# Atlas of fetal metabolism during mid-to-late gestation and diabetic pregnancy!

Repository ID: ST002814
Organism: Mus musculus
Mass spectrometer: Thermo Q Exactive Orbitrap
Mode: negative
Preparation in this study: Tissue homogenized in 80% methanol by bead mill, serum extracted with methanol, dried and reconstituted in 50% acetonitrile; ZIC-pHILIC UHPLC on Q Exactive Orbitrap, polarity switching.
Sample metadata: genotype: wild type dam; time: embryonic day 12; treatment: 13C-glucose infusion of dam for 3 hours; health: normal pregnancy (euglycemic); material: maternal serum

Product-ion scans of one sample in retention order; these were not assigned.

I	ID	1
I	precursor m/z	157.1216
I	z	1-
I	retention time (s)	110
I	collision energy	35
mz	INTENSITY
157.1217	100
157.0720	1
157.1007	1
157.1786	1

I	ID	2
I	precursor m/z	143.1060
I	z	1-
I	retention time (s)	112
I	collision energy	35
mz	INTENSITY
143.1059	100
73.0278	1
113.0951	1
71.0121	1
85.0276	1
103.8993	1

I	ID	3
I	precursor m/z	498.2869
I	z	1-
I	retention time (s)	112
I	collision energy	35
mz	INTENSITY
498.2869	100
498.5774	1
498.4356	1
498.1338	1

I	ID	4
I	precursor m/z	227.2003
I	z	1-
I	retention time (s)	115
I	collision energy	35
mz	INTENSITY
227.2003	100
209.1647	2

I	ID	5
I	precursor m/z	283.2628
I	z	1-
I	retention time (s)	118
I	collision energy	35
mz	INTENSITY
283.2625	100
221.1892	1

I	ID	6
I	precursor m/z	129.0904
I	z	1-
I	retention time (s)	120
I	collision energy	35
mz	INTENSITY
129.0902	100
101.0592	9
58.9923	8
82.1116	7

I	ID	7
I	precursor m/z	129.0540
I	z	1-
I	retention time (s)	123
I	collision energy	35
mz	INTENSITY
129.0538	100
68.9940	23

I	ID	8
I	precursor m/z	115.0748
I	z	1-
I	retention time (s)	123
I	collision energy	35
mz	INTENSITY
115.0748	100
71.0121	4
68.9942	3
103.6876	2
91.2437	2
104.4152	2
50.2940	2

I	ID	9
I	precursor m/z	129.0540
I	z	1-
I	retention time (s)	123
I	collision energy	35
mz	INTENSITY
85.0642	100
59.0123	55
87.0434	7

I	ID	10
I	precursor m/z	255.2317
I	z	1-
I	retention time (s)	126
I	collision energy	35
mz	INTENSITY
255.2315	100
255.2886	1
255.1114	1
255.1410	1

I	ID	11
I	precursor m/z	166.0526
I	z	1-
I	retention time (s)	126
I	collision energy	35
mz	INTENSITY
81.9515	100
153.0059	36
125.0960	36
81.9599	16
82.9595	11
79.9558	10
98.9797	9

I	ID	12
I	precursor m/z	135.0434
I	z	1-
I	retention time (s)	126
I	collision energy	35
mz	INTENSITY
135.0434	100
91.0537	69
108.0202	5
92.0569	4

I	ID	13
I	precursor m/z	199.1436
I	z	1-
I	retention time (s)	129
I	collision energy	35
mz	INTENSITY
181.1330	100
119.0485	5

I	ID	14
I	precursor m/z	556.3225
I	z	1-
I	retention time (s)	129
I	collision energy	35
mz	INTENSITY
255.2316	100
152.9941	69
78.9574	35
124.9992	25
180.0176	11
409.2340	7
96.9679	6
111.9550	6
179.0099	4

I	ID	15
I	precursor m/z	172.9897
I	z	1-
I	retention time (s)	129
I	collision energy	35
mz	INTENSITY
93.0329	100
172.9897	60
79.9557	14
94.0363	4

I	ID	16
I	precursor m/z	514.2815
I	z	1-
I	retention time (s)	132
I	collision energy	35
mz	INTENSITY
514.2814	100
513.9799	1
514.1528	1
514.4458	1
514.1271	1

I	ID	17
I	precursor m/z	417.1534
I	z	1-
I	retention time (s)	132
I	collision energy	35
mz	INTENSITY
135.0434	100

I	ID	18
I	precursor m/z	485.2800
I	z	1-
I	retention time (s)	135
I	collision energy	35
mz	INTENSITY
485.2800	100
53.9213	5
53.9184	1
469.2494	1

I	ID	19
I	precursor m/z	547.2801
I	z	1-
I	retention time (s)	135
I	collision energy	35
mz	INTENSITY
485.2801	100
53.9213	5

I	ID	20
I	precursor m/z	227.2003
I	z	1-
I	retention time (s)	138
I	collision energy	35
mz	INTENSITY
227.2003	100
209.1643	2

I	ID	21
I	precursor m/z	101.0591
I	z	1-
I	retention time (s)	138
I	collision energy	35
mz	INTENSITY
101.0591	100
56.9942	15
60.9915	10
73.0279	2
71.0487	1
74.9868	1
57.0333	1
59.9850	1

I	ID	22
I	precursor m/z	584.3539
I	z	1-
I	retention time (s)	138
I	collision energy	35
mz	INTENSITY
283.2628	100
152.9941	67
78.9573	38
124.9991	23
180.0175	9
96.9678	6
437.2644	5
111.9550	5
179.0098	4
163.0148	4

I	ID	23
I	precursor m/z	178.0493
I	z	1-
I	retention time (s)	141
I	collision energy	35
mz	INTENSITY
148.9993	100
134.0593	61
178.0492	27
78.9573	20

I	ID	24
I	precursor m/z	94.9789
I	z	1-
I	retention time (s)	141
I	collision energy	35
mz	INTENSITY
76.9684	100
94.9789	74

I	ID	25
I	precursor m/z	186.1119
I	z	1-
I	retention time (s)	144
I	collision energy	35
mz	INTENSITY
125.0954	100
186.1118	71
142.1220	8
97.0640	6

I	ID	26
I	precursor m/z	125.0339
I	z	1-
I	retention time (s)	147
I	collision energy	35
mz	INTENSITY
125.0339	100
81.0329	5
83.9896	4
56.9788	2

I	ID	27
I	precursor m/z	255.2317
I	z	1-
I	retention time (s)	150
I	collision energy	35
mz	INTENSITY
255.2315	100
255.1260	1
255.2858	1
255.2791	1

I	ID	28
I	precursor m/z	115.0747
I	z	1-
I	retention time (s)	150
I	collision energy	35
mz	INTENSITY
115.0748	100
71.0123	15
68.9941	2
71.0485	2
87.0434	2
73.0278	1
78.0051	1
59.0121	1

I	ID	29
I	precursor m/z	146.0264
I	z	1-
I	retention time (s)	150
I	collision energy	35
mz	INTENSITY
120.0439	100
87.0071	95
87.0431	53
92.0487	41
86.9434	38
71.0122	36

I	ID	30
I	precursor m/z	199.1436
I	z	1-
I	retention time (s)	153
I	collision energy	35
mz	INTENSITY
181.1330	100
128.9952	13

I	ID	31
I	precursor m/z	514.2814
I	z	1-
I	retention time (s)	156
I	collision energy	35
mz	INTENSITY
514.2814	100
57.1439	5
57.1407	1

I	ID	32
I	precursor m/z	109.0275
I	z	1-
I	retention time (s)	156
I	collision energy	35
mz	INTENSITY
102.6440	100
91.2424	96
95.0127	80
70.8333	79
76.8036	77
96.4807	76
56.8841	75
50.3734	75
56.2761	73

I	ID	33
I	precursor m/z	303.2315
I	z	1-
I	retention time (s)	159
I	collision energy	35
mz	INTENSITY
61.9868	100
303.2305	58
59.0122	24
203.1171	14
292.9944	14
166.0000	14
59.9050	11

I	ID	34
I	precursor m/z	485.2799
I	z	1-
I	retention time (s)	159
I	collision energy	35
mz	INTENSITY
485.2800	100
53.9215	5
53.9185	1
469.2486	1

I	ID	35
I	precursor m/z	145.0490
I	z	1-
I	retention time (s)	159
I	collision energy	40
mz	INTENSITY
87.0071	100
57.0332	92
87.0435	68
120.0439	66
85.0280	52
81.0380	38

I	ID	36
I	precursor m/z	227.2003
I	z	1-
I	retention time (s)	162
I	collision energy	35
mz	INTENSITY
227.2002	100
227.1161	1
227.1540	1
227.1620	1

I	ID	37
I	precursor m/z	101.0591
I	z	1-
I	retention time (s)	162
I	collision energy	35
mz	INTENSITY
101.0591	100
56.9943	28
60.9916	17
73.0277	2

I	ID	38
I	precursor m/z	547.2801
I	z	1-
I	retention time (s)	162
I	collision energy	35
mz	INTENSITY
485.2800	100
53.9213	5

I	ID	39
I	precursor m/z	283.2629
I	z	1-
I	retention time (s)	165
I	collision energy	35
mz	INTENSITY
283.2627	100
135.0433	1

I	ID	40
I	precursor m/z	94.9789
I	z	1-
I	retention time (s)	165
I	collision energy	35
mz	INTENSITY
76.9684	100
94.9789	66

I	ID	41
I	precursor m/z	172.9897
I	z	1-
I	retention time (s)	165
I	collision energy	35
mz	INTENSITY
93.0329	100
172.9897	67
154.9458	43
79.9557	15
94.0362	4

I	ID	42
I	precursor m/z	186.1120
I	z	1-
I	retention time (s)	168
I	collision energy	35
mz	INTENSITY
125.0955	100
186.1120	80
142.0644	9
142.1219	7
97.0641	5

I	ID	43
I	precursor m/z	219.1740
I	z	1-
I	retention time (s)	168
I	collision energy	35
mz	INTENSITY
219.1741	100
219.2589	1
219.2085	1
219.1296	1
219.0984	1

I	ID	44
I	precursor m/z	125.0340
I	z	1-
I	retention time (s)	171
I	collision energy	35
mz	INTENSITY
125.0339	100
96.9584	24
81.0330	14
96.9807	2
91.9347	2

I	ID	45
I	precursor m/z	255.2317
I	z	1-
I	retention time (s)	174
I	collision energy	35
mz	INTENSITY
255.2315	100
255.3379	1
255.1100	1
255.1405	1

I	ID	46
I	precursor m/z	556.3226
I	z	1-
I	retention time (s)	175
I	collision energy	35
mz	INTENSITY
255.2316	100
152.9941	65
78.9573	37
124.9992	22
180.0177	9
409.2349	7
96.9679	5
111.9551	5
179.0101	4

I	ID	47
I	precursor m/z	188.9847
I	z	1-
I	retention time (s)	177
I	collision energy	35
mz	INTENSITY
111.0071	100
87.0071	62
109.0277	52
150.0549	51
164.0699	42
122.0594	39
85.0278	36
149.0462	20
89.0228	17
112.0103	15
136.0384	14
74.0231	13
148.0392	11
59.0121	9
60.0293	8
91.9517	8
56.9390	7
57.0328	7

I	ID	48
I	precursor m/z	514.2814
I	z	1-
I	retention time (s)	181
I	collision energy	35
mz	INTENSITY
514.2814	100
416.3878	1

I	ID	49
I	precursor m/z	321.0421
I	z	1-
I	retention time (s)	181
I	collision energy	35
mz	INTENSITY
80.9633	100
242.0888	71
96.9681	58
59.0603	44

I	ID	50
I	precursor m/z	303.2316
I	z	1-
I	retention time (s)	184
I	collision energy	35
mz	INTENSITY
303.2303	100
61.9867	43
59.0123	29
199.9956	26
156.0891	23

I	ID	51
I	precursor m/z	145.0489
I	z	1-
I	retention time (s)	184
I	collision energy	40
mz	INTENSITY
57.0330	100
85.0277	82
87.0071	80
91.0713	64
66.0011	54
105.0179	54
61.9684	51
59.0122	47

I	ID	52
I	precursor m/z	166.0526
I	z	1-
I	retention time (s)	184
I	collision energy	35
mz	INTENSITY
81.9515	100
150.9867	29
96.9580	14
81.9597	14
125.0953	11
153.0046	9
68.9939	8
124.0742	7
82.9593	7
67.9775	5

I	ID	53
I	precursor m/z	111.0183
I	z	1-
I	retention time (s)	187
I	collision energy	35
mz	INTENSITY
111.0184	100
91.2448	2
91.2400	2
68.4507	1
63.6137	1
73.0751	1
85.4893	1

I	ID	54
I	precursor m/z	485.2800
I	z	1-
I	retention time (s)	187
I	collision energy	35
mz	INTENSITY
485.2800	100
53.9213	5
53.9184	1
469.2497	1

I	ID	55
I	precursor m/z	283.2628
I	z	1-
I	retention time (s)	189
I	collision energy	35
mz	INTENSITY
283.2628	100
283.3940	1
283.3279	1
283.1490	1

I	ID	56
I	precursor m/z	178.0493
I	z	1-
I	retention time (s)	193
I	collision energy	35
mz	INTENSITY
148.9993	100
78.9574	43
79.9557	40
61.9868	23
107.0485	22
121.9167	13
121.0276	13
59.0122	11
109.1310	11
64.0859	9

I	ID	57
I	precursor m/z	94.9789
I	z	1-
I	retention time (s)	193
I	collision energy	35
mz	INTENSITY
76.9684	100
94.9789	59

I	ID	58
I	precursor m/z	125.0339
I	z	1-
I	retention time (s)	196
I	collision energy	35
mz	INTENSITY
125.0340	100
96.9583	26
81.0328	23
96.8794	9

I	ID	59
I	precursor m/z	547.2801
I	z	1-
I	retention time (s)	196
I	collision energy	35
mz	INTENSITY
485.2801	100
53.9213	5

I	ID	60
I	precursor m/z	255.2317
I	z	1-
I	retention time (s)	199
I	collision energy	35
mz	INTENSITY
255.2315	100
255.2884	1
255.0877	1
255.1345	1
